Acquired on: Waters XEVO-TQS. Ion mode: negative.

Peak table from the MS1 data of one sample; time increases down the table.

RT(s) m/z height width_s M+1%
212 217.987 2.3e6 34 -
212 129.701 2.2e6 21 -
212 218.115 1.9e6 16 -
212 127.524 1.9e6 16 -
212 284.054 1.9e6 50 -
215 166.066 1.0e7 11 -
215 121.378 9.8e6 11 -
215 120.482 8.6e6 13 -
215 166.002 7.8e6 11 -
215 165.490 7.3e6 11 -
215 165.874 7.3e6 11 -
215 165.810 6.8e6 16 -
215 120.418 6.8e6 8 -
215 165.746 6.2e6 11 -
215 166.194 6.2e6 11 -
215 166.130 6.0e6 11 -
215 478.467 5.8e6 47 -
215 165.682 5.6e6 11 -
215 165.554 4.1e6 11 -
215 122.211 3.8e6 8 -
215 130.277 3.2e6 37 -
215 282.646 3.2e6 76 -
215 255.694 2.9e6 26 -
215 479.235 2.4e6 32 -
215 268.946 1.8e6 32 -
215 134.567 1.4e6 29 -
217 450.430 7.8e6 24 -
217 450.494 7.7e6 32 -
217 450.366 7.0e6 34 -
217 478.339 5.6e6 82 -
217 114.976 5.4e6 45 -
217 449.853 5.0e6 84 -
217 477.955 4.5e6 66 -
217 116.769 4.0e6 24 -
217 116.704 3.2e6 32 -
217 122.018 2.1e6 11 -
217 134.631 1.8e6 29 -
217 256.078 1.7e6 50 -
217 159.152 1.5e6 11 -
217 632.540 1.5e6 26 -
217 134.759 1.4e6 21 -
220 254.862 8.7e6 29 -
220 254.798 7.4e6 50 -
220 450.173 7.3e6 40 -
220 114.912 5.9e6 42 -
220 478.403 4.8e6 34 -
220 478.659 4.6e6 21 -
220 449.789 4.6e6 47 -
220 130.213 4.2e6 32 -
220 114.720 4.2e6 121 -
220 478.595 3.8e6 42 -
220 114.528 3.3e6 32 -
220 115.232 3.3e6 71 -
220 116.961 3.2e6 74 -
220 116.576 2.9e6 29 -
220 116.448 2.4e6 55 -
220 116.512 2.4e6 40 -
220 451.390 2.4e6 18 -
220 137.128 2.0e6 42 -
220 478.915 1.9e6 74 -
220 284.310 1.9e6 34 -
220 95.000 1.6e6 29 -
220 479.619 1.5e6 26 -
220 264.657 1.4e6 21 -
223 254.990 8.4e6 126 -
223 282.902 7.7e6 95 -
223 254.926 7.5e6 111 -
223 450.045 6.2e6 95 -
223 449.917 5.6e6 50 -
223 283.478 5.3e6 58 -
223 478.211 4.9e6 40 -
223 478.531 4.4e6 42 -
223 449.725 4.1e6 24 -
223 479.299 3.0e6 16 -
223 450.750 3.0e6 29 -
223 451.070 2.9e6 58 -
223 478.787 2.7e6 40 -
223 136.872 2.6e6 21 -
223 264.913 2.4e6 13 -
223 283.798 2.4e6 24 -
223 479.555 2.2e6 37 -
223 284.246 1.8e6 61 -
223 136.744 1.8e6 47 -
223 479.491 1.7e6 13 -
223 136.808 1.6e6 26 -
223 94.808 1.6e6 34 -
223 118.881 1.5e6 53 -
223 265.041 1.5e6 26 -
223 264.977 1.4e6 26 -
223 265.169 1.4e6 16 -
223 136.168 1.3e6 26 -
223 632.284 1.0e6 13 -
223 265.425 1.0e6 26 -
225 450.237 6.1e6 84 -
225 478.147 5.9e6 63 -
225 478.275 5.3e6 40 -
225 477.827 4.9e6 29 -
225 115.040 4.4e6 126 -
225 451.454 3.6e6 26 -
225 449.661 3.1e6 50 -
